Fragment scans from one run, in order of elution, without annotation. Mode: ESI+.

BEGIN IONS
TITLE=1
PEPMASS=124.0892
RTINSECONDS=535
124.0871 100
83.0584 2
117.9561 1
115.9602 1
107.0553 1
END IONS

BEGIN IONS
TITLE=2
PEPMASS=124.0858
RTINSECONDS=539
124.0871 100
116.9741 1
107.0594 1
83.0514 1
115.9590 1
97.0788 1
END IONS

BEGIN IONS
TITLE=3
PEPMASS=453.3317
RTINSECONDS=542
453.3322 100
187.0388 32
284.8137 22
80.9477 19
216.9225 15
90.9763 13
260.9465 10
435.2453 8
342.7701 8
286.8263 8
336.7872 8
436.4128 8
302.8147 8
218.9165 7
292.8689 7
85.1020 7
323.1392 7
394.7946 7
407.1733 7
227.9626 7
348.9588 7
451.2609 7
284.9740 6
148.9348 6
184.8515 6
411.1127 6
82.9430 6
250.8852 6
END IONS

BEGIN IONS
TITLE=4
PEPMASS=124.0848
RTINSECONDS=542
124.0870 100
83.0596 2
115.9599 1
108.0795 1
END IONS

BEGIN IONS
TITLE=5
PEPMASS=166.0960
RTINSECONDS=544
166.0973 100
124.0862 66
107.0609 24
107.9665 10
150.0183 10
125.0885 9
83.0584 9
148.0838 8
84.0426 7
108.0634 7
118.9712 7
125.0678 5
150.0650 5
END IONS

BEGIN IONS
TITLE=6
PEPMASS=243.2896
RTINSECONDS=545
243.2933 100
184.8891 57
182.8918 19
226.1438 19
85.1025 17
225.1612 16
113.1308 15
149.0730 12
201.1102 11
END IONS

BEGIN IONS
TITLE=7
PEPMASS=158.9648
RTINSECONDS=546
90.9760 100
96.9411 7
END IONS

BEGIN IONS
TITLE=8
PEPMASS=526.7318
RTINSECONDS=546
190.9029 100
208.9133 38
191.9063 17
523.6065 17
226.9666 13
252.8833 13
80.9518 12
357.8235 12
90.9770 10
192.8863 10
231.9247 9
460.8251 9
305.2077 8
398.9167 8
523.4869 8
524.3350 8
158.9526 8
327.7672 8
345.1736 8
447.7259 8
513.9742 8
468.0007 8
506.4239 8
188.8973 7
270.3127 7
288.9447 7
354.1151 7
489.3280 7
END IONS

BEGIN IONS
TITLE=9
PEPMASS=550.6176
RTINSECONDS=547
298.3482 100
548.3580 26
548.6170 24
87.0438 21
216.9228 16
216.8872 14
298.2922 14
383.0004 14
547.2990 13
282.2818 13
299.3504 13
312.9850 12
372.8553 12
302.9704 12
218.9187 11
268.2968 11
385.7411 11
545.5993 11
195.0673 11
329.2032 11
531.3181 11
148.9371 10
203.1197 10
392.9991 10
457.7866 10
533.3333 10
420.7852 9
133.9767 9
END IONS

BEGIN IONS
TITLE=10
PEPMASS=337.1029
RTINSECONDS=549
337.1061 100
97.1030 6
134.9973 5
305.1045 5
107.9671 4
335.1809 4
190.9068 3
297.0534 3
334.9271 3
169.0354 3
END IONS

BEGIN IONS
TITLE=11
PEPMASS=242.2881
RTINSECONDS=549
85.1008 100
216.1216 74
163.1142 61
185.8860 55
184.8839 53
164.0829 47
END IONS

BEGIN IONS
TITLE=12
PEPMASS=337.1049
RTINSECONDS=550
337.1064 100
132.9854 12
203.0309 6
107.0665 5
200.9567 5
115.9623 5
200.8569 4
335.2402 4
254.9429 4
169.9493 3
107.9620 3
270.7556 3
335.1129 3
END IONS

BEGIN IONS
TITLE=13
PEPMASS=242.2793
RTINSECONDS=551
184.8872 100
85.1007 26
105.0297 25
159.0843 25
199.1037 21
238.9168 21
220.9093 21
107.9689 20
239.9217 19
185.9827 17
211.1639 17
END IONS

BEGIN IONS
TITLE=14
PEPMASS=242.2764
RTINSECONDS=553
87.9818 100
107.9662 94
113.1357 69
184.8914 66
85.0995 57
186.1035 46
END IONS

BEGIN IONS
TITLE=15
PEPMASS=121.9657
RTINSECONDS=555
121.9661 100
103.9569 7
END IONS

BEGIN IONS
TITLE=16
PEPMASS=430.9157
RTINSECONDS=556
226.9522 100
90.9773 23
252.8698 18
184.8881 16
429.3159 12
429.2746 12
353.2272 10
288.8087 8
306.8710 8
80.9492 8
169.0372 8
336.3331 8
208.8970 7
266.9875 7
429.3523 6
262.8863 6
428.2697 6
80.9342 5
429.2319 5
180.8789 5
361.9243 5
388.7888 5
END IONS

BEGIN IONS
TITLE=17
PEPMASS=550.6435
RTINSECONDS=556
298.3506 100
381.3211 24
387.0797 24
547.3326 23
216.9229 22
299.3508 21
343.1441 20
90.9745 19
548.8530 19
206.8880 19
100.0828 17
293.1113 16
300.2913 16
492.3953 16
133.0854 15
438.7878 15
524.9048 15
82.9472 15
211.0397 15
544.5811 15
158.9678 14
242.2844 14
491.2038 14
195.1238 13
316.9757 13
532.5201 13
369.9550 13
502.5337 13
END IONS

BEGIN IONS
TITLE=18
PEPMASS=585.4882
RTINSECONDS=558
585.4821 100
80.9480 29
190.9028 27
582.8771 16
90.9743 15
582.3692 14
226.9519 12
410.7663 12
216.9282 12
583.3967 11
248.8570 11
82.9472 11
184.8849 11
284.8143 11
300.8263 10
195.9679 10
321.8618 10
421.9744 9
302.8360 8
446.2322 8
91.9764 8
352.9022 8
383.0016 8
424.7481 7
182.8911 7
352.8340 7
365.9540 7
282.1664 7
END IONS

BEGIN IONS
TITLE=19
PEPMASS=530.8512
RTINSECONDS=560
226.9547 100
158.9634 55
90.9760 27
184.8898 22
294.9424 18
129.9918 14
318.9944 13
227.9530 13
260.9528 13
252.8707 12
337.1084 12
446.7149 10
191.8989 10
423.1649 9
185.9008 8
285.8163 8
331.1148 8
341.2024 7
343.7791 7
87.0445 7
159.1163 7
226.8905 7
227.0273 7
362.8934 7
240.9125 6
242.8508 6
326.9091 6
435.1342 6
END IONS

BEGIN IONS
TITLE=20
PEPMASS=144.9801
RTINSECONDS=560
121.9660 100
144.9829 24
131.9608 12
123.9637 4
END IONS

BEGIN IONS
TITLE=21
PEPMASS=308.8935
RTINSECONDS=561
90.9759 100
82.9441 58
307.1324 41
184.8813 31
129.9858 26
140.9583 24
80.9463 23
173.0554 18
240.9615 18
140.0720 17
266.1277 17
END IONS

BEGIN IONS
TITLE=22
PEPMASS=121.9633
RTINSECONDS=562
121.9654 100
83.0626 6
101.0116 6
105.0425 5
80.9412 4
END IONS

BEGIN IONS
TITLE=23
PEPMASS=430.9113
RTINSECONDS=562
226.9545 100
90.9770 34
158.9656 17
429.3197 13
184.9055 12
361.0073 12
156.8938 11
184.8887 11
428.2964 9
294.9380 9
360.3539 8
176.0704 8
227.9682 7
326.9692 6
428.3739 6
170.0154 6
229.0069 6
259.8967 6
429.2302 6
318.8898 5
387.2747 5
169.0306 5
221.0809 5
226.9029 5
277.1051 5
289.2249 5
362.9218 5
261.0107 4
END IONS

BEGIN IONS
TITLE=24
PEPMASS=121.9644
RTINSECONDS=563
121.9657 100
107.4344 5
98.9502 4
END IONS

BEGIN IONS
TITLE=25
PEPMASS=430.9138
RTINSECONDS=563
226.9548 100
90.9748 23
429.2758 23
429.3176 23
428.3375 13
158.9619 12
339.0426 11
416.3642 11
428.3146 10
225.0401 9
188.0845 9
184.8886 8
182.8941 8
244.9865 7
172.1268 7
363.9095 7
425.9737 7
294.9310 6
226.9025 6
227.2125 6
279.0029 6
107.9665 5
291.0713 5
361.2296 5
428.4311 5
362.9265 4
END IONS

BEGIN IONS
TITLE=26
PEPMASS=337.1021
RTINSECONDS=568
337.1057 100
223.0968 4
319.2876 3
172.0854 3
182.0106 3
231.1378 2
152.0058 2
135.0051 2
269.1333 2
190.9695 2
82.9418 2
END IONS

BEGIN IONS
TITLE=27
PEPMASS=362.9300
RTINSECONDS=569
226.9544 100
158.9649 86
90.9766 55
80.9440 10
168.0415 10
184.8841 10
303.0643 9
159.9582 8
316.9603 8
284.8163 8
261.0511 7
148.0295 7
115.0765 6
227.9554 6
260.8899 6
317.2028 6
361.1288 6
148.9390 5
195.9697 5
225.1024 5
END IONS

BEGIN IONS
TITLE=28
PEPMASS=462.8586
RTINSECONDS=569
226.9549 100
158.9650 55
90.9770 42
326.8286 7
296.0889 6
247.1820 5
82.9492 5
184.8882 5
205.0590 4
97.1005 4
294.9367 4
107.9684 4
326.8728 4
337.1098 4
169.0033 3
200.9496 3
305.0809 3
461.0067 3
111.0373 3
159.9664 3
218.9235 3
284.8129 3
295.9659 3
324.7875 3
252.8779 3
416.8734 3
460.3051 3
251.0032 3
END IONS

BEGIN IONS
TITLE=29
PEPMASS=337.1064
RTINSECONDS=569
337.1075 100
335.1895 7
268.9980 5
123.1126 5
169.0333 5
335.1647 5
200.9776 5
241.0424 4
190.0965 4
271.9695 4
209.1934 3
277.1435 3
135.0014 3
198.1862 3
END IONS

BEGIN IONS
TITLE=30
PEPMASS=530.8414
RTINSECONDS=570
226.9528 100
90.9766 15
158.9654 14
191.9040 9
362.9288 8
206.8957 7
196.9912 6
465.2271 6
98.9156 5
104.0031 5
213.0146 5
190.9015 4
529.1966 4
308.8882 4
378.8464 4
420.7868 4
298.8636 4
327.8264 4
458.9741 4
190.8710 4
200.9472 4
386.9467 4
404.9734 4
417.3910 4
508.8533 4
226.7578 3
352.8034 3
465.8192 3
END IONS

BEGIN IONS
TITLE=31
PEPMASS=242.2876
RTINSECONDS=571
242.2871 100
107.9651 11
228.0129 6
118.9693 4
113.1321 3
199.0412 3
175.9407 3
116.9720 3
90.9798 2
184.8907 2
221.0278 2
184.9655 2
201.9724 2
210.8879 2
END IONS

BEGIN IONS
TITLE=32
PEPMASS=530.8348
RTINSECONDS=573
226.9527 100
158.9645 31
90.9753 22
190.8996 7
393.8844 6
431.9157 6
258.9796 6
392.9415 6
120.9864 5
360.1781 5
318.9055 5
329.0435 5
390.3989 5
310.9279 4
362.9289 4
529.0355 4
226.8862 4
329.1927 4
430.2802 4
463.2036 4
489.0314 4
191.9014 4
252.8711 4
336.9386 4
365.1672 4
463.9541 4
213.9666 4
484.9612 4
END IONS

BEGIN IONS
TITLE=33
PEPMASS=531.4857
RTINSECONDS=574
226.9521 100
531.4864 77
158.9646 33
90.9758 17
362.9316 13
294.9357 6
172.9800 5
314.9823 4
448.9821 4
134.9801 3
507.8154 3
243.9420 3
395.1663 3
529.4714 3
490.9672 3
191.8821 3
196.9841 3
295.1037 3
326.9002 3
295.9006 3
337.0968 3
347.1660 3
236.9820 3
369.1065 3
529.3935 3
132.9848 2
309.9972 2
361.2422 2
END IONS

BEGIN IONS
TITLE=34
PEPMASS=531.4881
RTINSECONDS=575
531.4861 100
226.9529 88
158.9633 19
90.9766 9
395.9699 3
184.8924 3
362.9165 3
336.9879 3
291.8606 3
147.0175 2
499.3454 2
482.9709 2
192.9045 2
336.9381 2
191.0154 2
148.0154 2
294.9237 2
326.8923 2
397.2860 2
307.9009 2
466.8779 2
469.1480 2
256.9220 2
301.1378 2
302.1781 2
529.8350 2
END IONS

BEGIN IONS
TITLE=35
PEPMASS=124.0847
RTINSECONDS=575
124.0869 100
83.0604 4
84.0564 2
79.0533 1
END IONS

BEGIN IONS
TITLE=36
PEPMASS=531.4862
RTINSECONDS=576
531.4878 100
226.9529 62
158.9635 14
90.9758 10
227.9584 4
190.9054 4
362.9205 4
184.8907 3
529.5533 3
217.0388 2
226.8790 2
395.0589 2
397.0254 2
226.9079 2
487.8275 2
187.1196 2
210.8173 2
415.2793 2
243.9470 2
279.2756 2
466.9608 2
115.9337 1
298.8689 1
499.3160 1
326.7715 1
529.3093 1
284.8146 1
296.8683 1
END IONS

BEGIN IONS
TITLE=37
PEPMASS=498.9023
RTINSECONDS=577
226.9532 100
158.9667 38
90.9754 34
362.9236 17
497.3284 16
252.8692 15
226.8702 13
309.1330 11
176.9742 8
134.9998 8
184.8973 8
229.0085 8
149.0208 8
363.0076 8
497.0698 7
158.9445 7
497.1756 7
107.9673 7
271.3204 7
318.8744 7
495.8319 7
240.9216 7
311.1415 7
203.0692 6
260.8886 6
439.6690 6
159.9678 6
243.1014 6
END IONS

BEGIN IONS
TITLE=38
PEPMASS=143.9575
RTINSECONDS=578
121.9665 100
131.9603 12
101.0690 2
END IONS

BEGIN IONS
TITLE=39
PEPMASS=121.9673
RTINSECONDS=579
121.9654 100
83.0603 7
116.9494 4
92.9005 3
END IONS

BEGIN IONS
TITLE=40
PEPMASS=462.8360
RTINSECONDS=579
226.9523 100
158.9672 34
90.9769 27
158.9465 8
91.0949 6
228.9565 6
111.1156 5
227.9465 5
200.9539 5
394.9789 5
170.9848 5
204.8605 4
394.8955 4
421.1301 4
190.9633 4
82.9422 4
144.9272 4
158.9218 4
224.9687 3
226.8896 3
325.0298 3
148.0087 3
205.0494 3
339.8481 3
461.2225 3
120.9860 3
324.8972 3
461.3147 3
END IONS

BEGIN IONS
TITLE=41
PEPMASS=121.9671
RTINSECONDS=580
121.9646 100
98.9422 8
END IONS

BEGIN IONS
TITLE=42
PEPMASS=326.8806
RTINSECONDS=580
90.9764 100
158.9645 63
91.9804 8
190.9036 7
87.9747 7
325.2307 6
184.8949 6
283.2644 6
325.2952 6
120.9902 5
227.0118 5
243.9434 5
162.1047 4
200.1057 4
310.3146 4
325.1452 4
104.0065 3
210.9072 3
213.0133 3
END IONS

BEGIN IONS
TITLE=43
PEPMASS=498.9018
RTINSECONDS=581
226.9522 100
158.9651 59
362.9337 28
90.9652 12
90.9778 12
294.9392 12
325.8368 10
431.9214 9
385.9957 8
496.7935 8
497.0334 8
80.9461 7
222.9883 7
457.2859 7
171.0179 7
365.1260 7
432.9989 7
212.0380 6
135.0053 6
295.9062 6
266.9167 6
270.1387 6
362.8928 6
88.0496 6
399.2429 6
433.9964 6
495.8028 6
226.8630 5
END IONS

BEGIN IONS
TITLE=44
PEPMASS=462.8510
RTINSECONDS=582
226.9530 100
90.9763 48
158.9664 47
256.9641 7
294.9401 6
190.9027 6
461.2726 5
227.9563 5
255.9390 5
414.9647 5
296.8062 4
326.8971 4
141.0710 4
270.9818 4
352.8028 4
92.9677 4
368.8792 4
191.9738 3
216.9139 3
159.9715 3
242.9273 3
257.9107 3
128.9503 3
228.9521 3
324.0082 3
326.8665 3
397.2304 3
268.9666 3
END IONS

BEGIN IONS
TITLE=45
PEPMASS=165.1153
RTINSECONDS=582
124.0891 100
165.1147 59
125.0742 23
118.9693 21
148.0838 19
125.0906 12
120.0811 11
END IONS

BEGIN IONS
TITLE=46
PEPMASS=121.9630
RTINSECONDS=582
121.9665 100
98.9510 6
END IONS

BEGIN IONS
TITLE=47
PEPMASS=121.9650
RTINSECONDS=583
121.9655 100
80.9408 11
100.9471 7
END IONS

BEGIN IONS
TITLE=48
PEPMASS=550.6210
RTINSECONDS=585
550.6270 100
298.3504 12
158.9630 5
299.3488 3
216.9217 3
243.9424 2
382.9941 2
343.2211 2
80.9533 2
132.9890 2
357.1474 2
237.1416 2
417.1957 2
507.0157 2
415.9669 1
481.2111 1
285.2406 1
443.2954 1
174.9456 1
296.3029 1
296.3283 1
522.1219 1
549.0916 1
245.0769 1
382.9562 1
490.9841 1
548.9981 1
81.0682 1
END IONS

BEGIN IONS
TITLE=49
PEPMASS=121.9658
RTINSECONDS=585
121.9664 100
95.0630 9
84.0316 7
82.0635 7
119.9643 6
END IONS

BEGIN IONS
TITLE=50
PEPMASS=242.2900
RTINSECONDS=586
242.2862 100
85.1010 11
90.9781 10
228.8953 7
175.0085 6
203.0889 5
75.0945 4
184.1126 4
134.0716 4
210.8694 3
END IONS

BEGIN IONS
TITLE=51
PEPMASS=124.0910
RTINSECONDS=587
124.0873 100
83.0589 4
121.9690 2
97.0743 1
END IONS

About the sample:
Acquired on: impact
Study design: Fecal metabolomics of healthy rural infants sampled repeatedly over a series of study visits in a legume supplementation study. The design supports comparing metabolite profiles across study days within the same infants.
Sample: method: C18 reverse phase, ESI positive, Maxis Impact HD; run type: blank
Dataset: Malawi Legume Study
